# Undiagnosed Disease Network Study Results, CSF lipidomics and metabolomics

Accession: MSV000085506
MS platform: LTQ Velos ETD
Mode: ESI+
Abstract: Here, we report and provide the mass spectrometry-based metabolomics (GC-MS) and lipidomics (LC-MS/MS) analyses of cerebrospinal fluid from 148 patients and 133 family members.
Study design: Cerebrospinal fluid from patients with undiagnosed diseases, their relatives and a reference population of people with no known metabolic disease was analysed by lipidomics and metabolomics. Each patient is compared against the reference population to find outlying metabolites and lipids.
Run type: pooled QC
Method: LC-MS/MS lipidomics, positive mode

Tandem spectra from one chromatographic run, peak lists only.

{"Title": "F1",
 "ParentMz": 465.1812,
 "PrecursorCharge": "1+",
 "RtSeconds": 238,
 "MZ": [387.157,408.219,409.115,433.121,465.183],
 "abundance": [65.7,9.0,59.9,100.0,4.1]}

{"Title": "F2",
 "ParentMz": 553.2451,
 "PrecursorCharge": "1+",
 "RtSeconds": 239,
 "MZ": [123.960,133.941,161.942,234.239,310.217,340.306,369.184,371.796,398.083,439.129,445.350,495.191],
 "abundance": [7.3,8.3,6.7,7.2,6.6,7.1,20.7,6.7,7.1,35.5,6.7,100.0]}

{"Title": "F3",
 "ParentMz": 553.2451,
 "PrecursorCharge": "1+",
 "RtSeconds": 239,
 "MZ": [495.172],
 "abundance": [100.0]}

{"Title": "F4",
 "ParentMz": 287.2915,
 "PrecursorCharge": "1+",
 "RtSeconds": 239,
 "MZ": [104.084,128.079,147.069,269.193,287.289],
 "abundance": [3.5,4.2,32.1,2.5,100.0]}

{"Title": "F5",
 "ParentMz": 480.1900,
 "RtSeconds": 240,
 "MZ": [400.257,424.102,463.113,471.868],
 "abundance": [4.6,11.5,100.0,7.2]}

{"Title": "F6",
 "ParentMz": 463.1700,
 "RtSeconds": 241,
 "MZ": [275.009,351.040,407.103,463.167],
 "abundance": [11.4,20.6,100.0,28.3]}

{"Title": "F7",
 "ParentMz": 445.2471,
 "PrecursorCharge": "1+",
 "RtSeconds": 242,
 "MZ": [313.239,427.246,428.289,429.221,445.251],
 "abundance": [5.3,67.0,100.0,6.5,37.1]}

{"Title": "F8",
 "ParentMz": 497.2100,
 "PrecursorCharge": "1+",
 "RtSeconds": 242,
 "MZ": [181.027,189.032,195.042,196.046,197.058,245.095,284.113,301.157,313.121,314.124,315.126,369.184,370.187,371.189,401.210,439.129,440.133,441.135],
 "abundance": [29.4,15.4,35.4,13.5,37.7,83.6,15.3,28.0,21.3,45.3,18.5,19.6,84.7,52.8,43.1,18.5,100.0,71.2]}

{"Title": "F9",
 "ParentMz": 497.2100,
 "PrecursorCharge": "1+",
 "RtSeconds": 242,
 "MZ": [197.066,370.203,401.213,419.162,439.123,440.124,441.124,447.135,465.172,479.160],
 "abundance": [13.3,6.4,44.8,100.0,8.9,41.6,31.6,22.6,57.3,27.2]}

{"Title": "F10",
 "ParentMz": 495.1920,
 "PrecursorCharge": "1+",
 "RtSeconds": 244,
 "MZ": [369.225,439.161,495.193],
 "abundance": [13.1,100.0,32.9]}

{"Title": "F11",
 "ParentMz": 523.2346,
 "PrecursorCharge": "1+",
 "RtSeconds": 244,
 "MZ": [463.235,465.149,505.383,506.172],
 "abundance": [20.6,100.0,7.8,27.2]}

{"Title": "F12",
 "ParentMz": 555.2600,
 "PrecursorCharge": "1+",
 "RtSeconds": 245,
 "MZ": [495.209,496.207,497.185,499.026,513.288,537.268],
 "abundance": [12.0,29.2,100.0,26.8,7.9,8.6]}

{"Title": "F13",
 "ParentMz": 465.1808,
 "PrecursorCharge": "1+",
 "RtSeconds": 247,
 "MZ": [331.124,387.192,408.214,409.124,433.153],
 "abundance": [4.4,62.5,8.9,49.9,100.0]}

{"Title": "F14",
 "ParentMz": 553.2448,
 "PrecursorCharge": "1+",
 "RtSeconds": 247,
 "MZ": [100.082,161.948,172.015,243.296,251.864,270.299,283.177,313.121,322.033,369.187,402.303,439.128,458.268,495.192,505.819,512.347],
 "abundance": [5.7,7.6,5.1,7.7,5.3,6.0,6.9,7.1,6.5,12.5,6.7,38.6,6.3,100.0,7.2,7.3]}

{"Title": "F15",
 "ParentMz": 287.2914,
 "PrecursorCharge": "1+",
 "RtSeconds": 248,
 "MZ": [104.046,128.045,147.087,269.142],
 "abundance": [7.3,13.3,100.0,14.4]}

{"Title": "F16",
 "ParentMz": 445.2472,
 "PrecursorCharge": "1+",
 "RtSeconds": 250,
 "MZ": [237.154,278.928,283.351,345.237,357.254,363.004,382.247,385.242,386.319,387.167,389.192,399.475,403.360,413.203,427.240,428.382,429.184,430.008],
 "abundance": [12.1,9.8,11.9,10.3,13.1,10.7,11.2,36.9,13.0,29.2,14.1,23.9,13.3,18.3,79.9,100.0,90.0,16.3]}

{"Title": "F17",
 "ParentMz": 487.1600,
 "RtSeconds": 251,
 "MZ": [440.000,469.306,481.992],
 "abundance": [81.5,100.0,90.4]}

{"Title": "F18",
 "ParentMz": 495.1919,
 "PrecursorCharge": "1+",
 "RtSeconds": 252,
 "MZ": [369.245,439.155],
 "abundance": [13.9,100.0]}

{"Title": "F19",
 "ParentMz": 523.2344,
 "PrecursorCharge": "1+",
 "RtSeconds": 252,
 "MZ": [463.225,465.196,505.316],
 "abundance": [28.1,100.0,6.6]}

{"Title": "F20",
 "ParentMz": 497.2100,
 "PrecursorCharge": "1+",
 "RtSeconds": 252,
 "MZ": [97.005,181.027,189.032,195.043,197.058,245.095,284.114,301.158,313.121,314.125,369.184,370.187,371.190,401.210,419.221,439.130,440.133,441.135],
 "abundance": [15.6,29.9,19.7,28.5,46.0,94.9,14.5,31.8,19.8,42.9,18.3,89.2,35.3,50.0,14.3,20.9,100.0,49.8]}

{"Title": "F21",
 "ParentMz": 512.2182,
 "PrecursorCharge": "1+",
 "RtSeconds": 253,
 "MZ": [401.367,467.228,469.850,477.411,494.225,495.245],
 "abundance": [4.7,22.0,29.6,4.2,9.4,100.0]}

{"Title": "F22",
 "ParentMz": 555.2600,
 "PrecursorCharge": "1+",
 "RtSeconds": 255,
 "MZ": [495.220,496.302,497.239,513.449,555.255],
 "abundance": [10.0,20.9,100.0,5.5,9.7]}

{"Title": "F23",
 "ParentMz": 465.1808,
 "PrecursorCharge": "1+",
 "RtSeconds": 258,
 "MZ": [387.148,408.141,409.095,433.120],
 "abundance": [65.3,8.9,72.0,100.0]}

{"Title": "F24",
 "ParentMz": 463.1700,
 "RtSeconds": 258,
 "MZ": [275.009,351.040,407.103,463.166],
 "abundance": [10.5,22.0,100.0,23.1]}

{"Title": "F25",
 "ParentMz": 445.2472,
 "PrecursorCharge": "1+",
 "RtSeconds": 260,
 "MZ": [136.062,195.104,204.959,275.129,313.219,315.209,333.167,368.263,382.105,385.122,387.267,389.236,410.140,425.140,427.375,428.452,429.193,438.984],
 "abundance": [9.0,9.6,23.3,8.7,20.9,17.6,17.9,12.2,9.2,44.6,13.0,13.0,11.7,8.6,45.1,33.9,100.0,16.4]}

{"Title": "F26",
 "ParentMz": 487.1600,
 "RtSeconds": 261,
 "MZ": [440.054,482.134],
 "abundance": [100.0,97.1]}

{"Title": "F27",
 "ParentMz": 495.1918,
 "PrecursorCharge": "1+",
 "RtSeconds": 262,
 "MZ": [369.182,439.149],
 "abundance": [13.0,100.0]}

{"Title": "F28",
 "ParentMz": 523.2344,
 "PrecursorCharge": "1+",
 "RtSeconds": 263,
 "MZ": [463.247,465.083,465.689],
 "abundance": [16.7,100.0,4.8]}

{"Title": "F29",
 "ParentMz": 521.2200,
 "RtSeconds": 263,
 "MZ": [170.175,352.835,395.161,401.296,409.243,444.174,451.184,461.171,463.214,467.312,469.398,470.287,486.267,488.278,489.207,503.233,504.431,513.089],
 "abundance": [14.1,18.1,13.9,28.1,19.5,55.9,14.6,29.2,45.6,13.8,23.6,26.0,43.9,41.8,37.8,100.0,39.1,24.8]}

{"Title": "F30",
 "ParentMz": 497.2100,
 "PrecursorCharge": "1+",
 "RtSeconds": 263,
 "MZ": [127.016,179.047,181.027,182.030,195.042,196.046,245.094,283.110,284.114,313.121,314.124,315.126,369.184,370.187,371.190,439.129,440.133,441.135],
 "abundance": [20.6,15.9,47.5,17.7,32.4,17.0,24.7,11.5,18.2,34.9,55.9,32.7,31.2,93.0,76.0,19.7,100.0,96.0]}

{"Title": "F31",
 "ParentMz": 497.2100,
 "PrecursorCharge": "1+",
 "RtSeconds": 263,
 "MZ": [197.083,370.225,371.202,401.187,419.215,439.212,440.166,441.128,447.151,465.179,479.207],
 "abundance": [12.8,13.0,11.9,43.4,100.0,22.0,94.6,94.2,21.9,54.6,25.8]}

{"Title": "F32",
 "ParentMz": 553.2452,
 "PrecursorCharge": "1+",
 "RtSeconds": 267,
 "MZ": [102.949,151.025,305.361,313.124,329.396,336.029,369.181,439.129,465.129,484.018,495.192,545.602],
 "abundance": [5.4,6.0,7.0,8.9,6.3,5.8,17.2,44.0,5.9,5.7,100.0,6.0]}

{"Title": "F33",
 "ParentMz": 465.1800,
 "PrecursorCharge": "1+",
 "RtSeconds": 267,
 "MZ": [331.158,387.222,408.169,409.146,433.157],
 "abundance": [4.2,63.7,6.2,35.1,100.0]}

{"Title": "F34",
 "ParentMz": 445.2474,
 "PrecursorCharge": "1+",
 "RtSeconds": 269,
 "MZ": [201.249,255.209,316.082,325.164,327.008,333.219,383.908,385.245,387.298,400.335,401.400,403.255,409.166,414.980,427.405,428.395,429.271,436.850],
 "abundance": [13.9,19.3,14.1,34.4,29.2,38.0,18.1,41.7,50.4,15.0,16.9,12.9,40.2,14.6,71.9,21.4,100.0,20.1]}

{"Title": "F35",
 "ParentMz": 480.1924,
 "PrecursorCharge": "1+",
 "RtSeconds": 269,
 "MZ": [179.047,275.007,351.042,407.103,424.139,463.166],
 "abundance": [20.7,7.7,11.7,100.0,4.7,77.7]}

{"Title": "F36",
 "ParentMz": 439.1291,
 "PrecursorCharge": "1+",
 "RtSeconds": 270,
 "MZ": [195.067,283.107,313.151,383.089],
 "abundance": [28.7,7.3,100.0,26.6]}

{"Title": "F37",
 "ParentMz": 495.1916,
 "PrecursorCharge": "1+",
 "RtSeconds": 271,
 "MZ": [369.228,439.173],
 "abundance": [13.7,100.0]}

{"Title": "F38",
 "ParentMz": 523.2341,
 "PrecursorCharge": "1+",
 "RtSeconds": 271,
 "MZ": [209.101,349.175,397.210,463.261,465.159,467.161,471.187,493.065,505.188,506.279,517.143],
 "abundance": [4.5,4.8,6.9,32.1,100.0,9.5,5.4,5.8,15.3,5.8,5.1]}

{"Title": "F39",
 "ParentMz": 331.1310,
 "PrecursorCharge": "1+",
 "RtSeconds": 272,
 "MZ": [83.076,175.013,181.100,227.055,231.023,275.087,313.235],
 "abundance": [10.3,71.1,7.1,8.8,42.0,100.0,5.2]}

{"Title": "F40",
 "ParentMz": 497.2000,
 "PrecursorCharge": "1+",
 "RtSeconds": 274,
 "MZ": [127.016,179.047,181.027,182.030,195.042,196.046,283.110,284.114,313.121,314.124,315.127,369.184,370.187,371.190,439.129,440.133,441.135,497.198],
 "abundance": [13.2,10.5,33.6,12.4,26.7,13.9,9.4,13.1,22.7,37.5,27.5,24.8,70.2,69.7,15.5,85.2,100.0,88.4]}

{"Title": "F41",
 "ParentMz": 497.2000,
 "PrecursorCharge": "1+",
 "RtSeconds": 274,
 "MZ": [370.182,371.188,439.179,440.167,441.097],
 "abundance": [10.3,11.0,16.9,90.6,100.0]}

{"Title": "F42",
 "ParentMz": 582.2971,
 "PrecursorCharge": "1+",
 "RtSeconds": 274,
 "MZ": [495.207,502.314,518.881,519.498,522.134,523.159,564.268,565.323,575.993],
 "abundance": [100.0,5.3,6.1,4.4,4.3,4.3,6.2,7.8,5.1]}

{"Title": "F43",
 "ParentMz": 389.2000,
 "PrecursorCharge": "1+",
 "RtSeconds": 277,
 "MZ": [175.016,176.020,177.021,277.073,332.135,333.137,389.199],
 "abundance": [7.3,4.4,4.2,6.0,31.3,100.0,15.4]}

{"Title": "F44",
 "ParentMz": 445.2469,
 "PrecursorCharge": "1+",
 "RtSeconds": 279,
 "MZ": [146.169,165.062,180.137,274.295,303.125,309.314,333.170,355.368,356.903,367.362,383.142,385.326,389.229,409.341,413.674,427.298,429.281,441.417],
 "abundance": [14.9,20.4,22.0,16.2,26.2,24.3,13.4,30.1,36.2,19.1,22.9,68.8,14.4,43.8,39.8,100.0,73.6,13.4]}

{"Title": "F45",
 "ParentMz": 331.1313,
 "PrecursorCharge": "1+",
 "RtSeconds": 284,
 "MZ": [120.003,175.018,181.110,227.105,231.077,271.109,275.031,285.302,287.162,289.210,299.248,303.269,312.300,313.190,314.218],
 "abundance": [4.5,71.3,6.4,10.4,40.7,11.3,100.0,6.7,4.4,4.8,18.9,4.0,5.4,49.7,8.1]}

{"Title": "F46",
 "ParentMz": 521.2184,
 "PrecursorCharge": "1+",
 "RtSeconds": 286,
 "MZ": [111.085,128.099,134.118,234.097,295.365,303.167,315.393,422.875,429.313,443.223,469.248,521.217],
 "abundance": [5.8,5.5,9.4,7.0,6.3,37.2,6.2,6.2,7.9,5.5,6.5,100.0]}

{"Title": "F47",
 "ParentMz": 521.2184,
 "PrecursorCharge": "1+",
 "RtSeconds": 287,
 "MZ": [303.229,335.024,371.119,391.154,444.282,447.130,448.393,461.150,462.475,463.165,464.289,465.195,469.234,477.254,485.179,503.206,504.252,515.485],
 "abundance": [23.8,11.4,13.1,10.8,21.5,12.6,8.7,60.0,11.8,41.4,19.8,8.6,12.3,15.6,11.8,100.0,40.1,73.4]}

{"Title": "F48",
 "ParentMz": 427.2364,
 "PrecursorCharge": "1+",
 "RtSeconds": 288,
 "MZ": [185.163,195.217,223.186,267.270,269.154,295.217,297.225,309.208,315.257,353.254,366.770,367.374,369.327,381.429,391.018,395.348,409.232,410.428],
 "abundance": [34.9,13.5,9.5,9.6,35.6,18.3,25.7,9.1,59.7,9.9,9.0,27.5,11.1,17.9,18.6,9.4,100.0,47.1]}

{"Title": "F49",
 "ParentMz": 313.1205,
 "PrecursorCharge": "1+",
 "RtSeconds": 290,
 "MZ": [83.078,175.012,227.075,231.139,257.023,267.293,295.192],
 "abundance": [64.6,29.2,8.6,4.8,100.0,5.2,17.4]}

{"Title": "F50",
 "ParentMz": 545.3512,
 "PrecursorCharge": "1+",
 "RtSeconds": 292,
 "MZ": [323.274,391.366,397.285,423.401,457.305,469.196,471.222,485.094,486.178,487.295,489.231,501.122,503.251,509.280,513.443,527.223,528.333,536.694],
 "abundance": [10.6,11.0,12.8,10.1,17.8,17.4,13.0,57.4,13.8,27.2,16.3,16.0,12.4,12.5,16.3,100.0,37.5,9.5]}

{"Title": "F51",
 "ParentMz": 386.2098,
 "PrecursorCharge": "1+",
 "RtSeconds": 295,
 "MZ": [130.160,311.332,323.098,326.242,327.175,328.130,341.326,351.199,354.321,368.205,369.207],
 "abundance": [4.7,4.4,4.2,12.3,6.5,4.4,8.5,16.5,12.3,32.6,100.0]}

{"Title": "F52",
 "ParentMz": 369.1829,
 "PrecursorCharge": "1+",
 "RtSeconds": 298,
 "MZ": [123.042,159.093,175.017,181.027,181.086,209.079,223.095,227.048,237.110,253.107,255.118,257.059,269.102,281.135,295.153,313.121,327.080,369.179],
 "abundance": [8.7,6.9,7.0,9.5,6.3,12.2,6.9,8.5,6.7,4.6,4.8,25.3,4.7,8.6,4.9,100.0,8.8,65.9]}

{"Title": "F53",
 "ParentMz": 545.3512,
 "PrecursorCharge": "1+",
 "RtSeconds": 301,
 "MZ": [245.167,419.166,428.262,443.376,457.084,469.380,485.135,486.219,487.297,489.241,501.008,502.095,509.217,511.318,513.457,515.206,527.355,528.231],
 "abundance": [18.4,23.6,12.7,12.1,11.3,12.5,55.1,11.8,18.6,53.7,30.9,15.1,13.3,11.4,19.1,11.4,100.0,17.7]}

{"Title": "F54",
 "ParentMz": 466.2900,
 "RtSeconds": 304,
 "MZ": [104.105,184.067,448.309,449.160],
 "abundance": [16.1,28.4,100.0,26.9]}

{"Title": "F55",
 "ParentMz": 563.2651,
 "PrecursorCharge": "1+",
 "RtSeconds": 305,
 "MZ": [394.151,433.171,443.339,459.162,475.279,486.800,502.666,503.275,504.304,505.207,507.136,519.101,527.213,531.207,533.530,544.390,545.315,546.207],
 "abundance": [5.7,5.5,5.7,6.0,8.0,5.3,6.9,24.3,10.2,14.5,100.0,6.6,5.5,9.9,6.8,12.8,62.8,8.8]}

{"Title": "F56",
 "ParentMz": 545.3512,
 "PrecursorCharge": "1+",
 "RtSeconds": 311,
 "MZ": [322.076,344.156,355.172,366.286,419.235,487.301,527.389,536.227,536.938],
 "abundance": [5.4,7.3,4.3,5.9,4.5,6.0,15.4,100.0,34.6]}

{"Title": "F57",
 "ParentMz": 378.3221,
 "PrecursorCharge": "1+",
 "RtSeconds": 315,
 "MZ": [73.066,145.104,217.139,289.193,361.191],
 "abundance": [4.3,18.6,7.2,23.2,100.0]}

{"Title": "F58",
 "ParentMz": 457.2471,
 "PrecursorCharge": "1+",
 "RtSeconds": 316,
 "MZ": [102.931,109.105,123.041,136.042,156.139,157.142,181.083,213.008,267.115,288.704,309.135,325.166,372.166,384.256,399.176,402.261,413.272,457.245],
 "abundance": [5.6,5.9,11.1,6.5,100.0,19.0,7.8,18.3,5.6,4.9,5.9,14.8,5.9,5.3,4.5,8.0,6.9,46.9]}

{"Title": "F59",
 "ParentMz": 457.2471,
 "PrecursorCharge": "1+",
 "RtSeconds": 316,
 "MZ": [156.153,157.159,211.086,213.105,267.163,311.159,325.225,327.204,369.220,372.213,383.141,397.105,399.191,413.241,421.238,438.328,439.274,440.372],
 "abundance": [30.7,9.5,12.0,9.7,13.5,16.5,18.3,12.0,17.6,9.7,11.3,50.5,23.4,46.1,20.7,9.8,100.0,18.8]}

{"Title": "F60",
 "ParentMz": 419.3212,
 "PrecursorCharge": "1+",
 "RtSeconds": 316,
 "MZ": [133.085,162.111,163.117,190.084,191.090,192.096,209.123,373.316],
 "abundance": [4.3,22.2,47.5,5.6,86.6,100.0,64.8,8.1]}

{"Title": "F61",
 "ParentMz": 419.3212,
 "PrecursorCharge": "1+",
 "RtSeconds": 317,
 "MZ": [163.132,191.102,192.072,208.134,209.092,372.308,373.293,400.307,401.277],
 "abundance": [5.5,15.7,12.2,11.7,100.0,7.3,10.7,16.9,29.6]}

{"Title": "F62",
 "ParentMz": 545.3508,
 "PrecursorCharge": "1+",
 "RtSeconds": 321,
 "MZ": [179.177,277.067,331.391,339.099,343.866,397.307,419.255,458.795,463.190,481.273,485.233,487.335,489.079,499.363,524.496,527.398,528.292,536.708],
 "abundance": [17.3,17.8,24.8,18.1,21.1,16.4,100.0,27.1,16.8,17.4,24.2,25.6,25.7,19.6,16.7,29.3,25.8,36.4]}

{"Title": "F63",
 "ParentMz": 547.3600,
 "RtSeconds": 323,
 "MZ": [421.240,459.330,470.365,487.222,488.326,489.302,491.039,498.852,503.213,511.315,512.218,515.401,528.524,529.317,530.384,538.107,538.822,540.996],
 "abundance": [7.6,10.8,8.6,75.6,19.5,18.5,7.1,21.0,13.1,10.6,7.9,8.4,19.7,86.1,100.0,7.5,6.1,28.6]}

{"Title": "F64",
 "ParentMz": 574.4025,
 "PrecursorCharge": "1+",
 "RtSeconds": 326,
 "MZ": [366.314,471.387,487.402,488.499,489.540,497.490,514.293,515.180,528.109,529.336,530.336,538.425,539.286,548.752,556.315,557.383,565.216,565.991],
 "abundance": [12.8,14.7,9.6,9.0,8.1,22.2,19.0,13.6,12.8,7.6,11.3,12.9,23.4,13.1,63.2,100.0,62.0,44.6]}

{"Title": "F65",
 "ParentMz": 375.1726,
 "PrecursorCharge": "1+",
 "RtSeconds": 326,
 "MZ": [263.048,319.110,375.174],
 "abundance": [47.3,100.0,60.4]}

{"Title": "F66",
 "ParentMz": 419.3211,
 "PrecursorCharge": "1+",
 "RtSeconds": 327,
 "MZ": [133.085,162.111,163.117,190.084,191.090,192.096,209.123,373.316],
 "abundance": [4.2,22.5,45.6,7.1,89.9,100.0,63.7,7.7]}

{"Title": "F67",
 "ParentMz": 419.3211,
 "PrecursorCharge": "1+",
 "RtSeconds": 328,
 "MZ": [163.137,191.109,192.116,208.233,209.111,372.344,373.330,400.355,401.350],
 "abundance": [5.8,14.3,12.5,10.7,100.0,7.2,9.3,18.6,29.5]}

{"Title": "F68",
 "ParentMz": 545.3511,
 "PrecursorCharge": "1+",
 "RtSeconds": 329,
 "MZ": [209.188,245.085,314.187,357.401,397.400,415.086,445.895,447.178,469.272,471.067,485.163,487.506,490.376,504.103,526.366,527.285,528.064,529.410],
 "abundance": [40.3,35.7,35.3,23.1,43.5,18.4,18.2,35.6,27.7,27.8,46.1,21.8,25.7,24.9,37.2,100.0,18.5,40.2]}

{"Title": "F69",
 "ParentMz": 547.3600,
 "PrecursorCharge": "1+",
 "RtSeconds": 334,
 "MZ": [357.272,458.380,459.189,473.211,475.027,485.325,487.229,488.300,489.248,497.428,503.276,515.388,517.305,528.521,529.395,530.447,538.181,538.924],
 "abundance": [4.8,6.9,12.2,4.7,11.4,5.1,45.2,10.5,13.5,6.0,10.5,6.9,4.5,12.4,100.0,84.7,94.4,27.0]}

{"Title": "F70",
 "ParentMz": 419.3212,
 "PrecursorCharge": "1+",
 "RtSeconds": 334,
 "MZ": [133.084,162.111,163.117,190.084,191.090,192.096,209.123,372.310,373.316],
 "abundance": [4.1,22.0,47.2,5.7,87.2,100.0,66.2,4.4,7.9]}

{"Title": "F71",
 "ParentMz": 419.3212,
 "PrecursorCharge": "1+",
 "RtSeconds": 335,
 "MZ": [163.163,191.130,192.127,208.235,209.141,372.362,373.330,400.412,401.333],
 "abundance": [5.5,13.7,13.0,11.4,100.0,6.8,10.8,18.1,24.3]}

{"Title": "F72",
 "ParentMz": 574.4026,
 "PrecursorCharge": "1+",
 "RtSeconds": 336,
 "MZ": [384.340,415.330,417.234,443.218,486.698,497.402,512.022,514.345,515.155,516.281,524.828,530.268,539.263,542.308,555.503,556.374,557.312,565.986],
 "abundance": [7.3,5.6,6.6,5.8,4.9,17.5,6.6,8.9,6.1,6.7,6.7,9.1,19.9,9.6,12.7,100.0,67.8,6.0]}

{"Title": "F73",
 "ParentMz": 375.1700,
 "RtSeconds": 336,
 "MZ": [263.048,319.111,375.174],
 "abundance": [27.7,98.8,100.0]}

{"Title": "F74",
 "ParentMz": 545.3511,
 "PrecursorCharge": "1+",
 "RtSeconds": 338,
 "MZ": [181.140,213.222,271.131,346.175,363.173,437.277,441.464,450.220,458.410,472.025,487.365,501.920,504.924,506.482,511.365,527.183,528.400,545.356],
 "abundance": [34.6,14.5,19.6,13.5,25.8,14.5,12.9,36.1,14.8,10.6,18.3,19.8,24.0,23.2,10.0,38.8,30.7,100.0]}
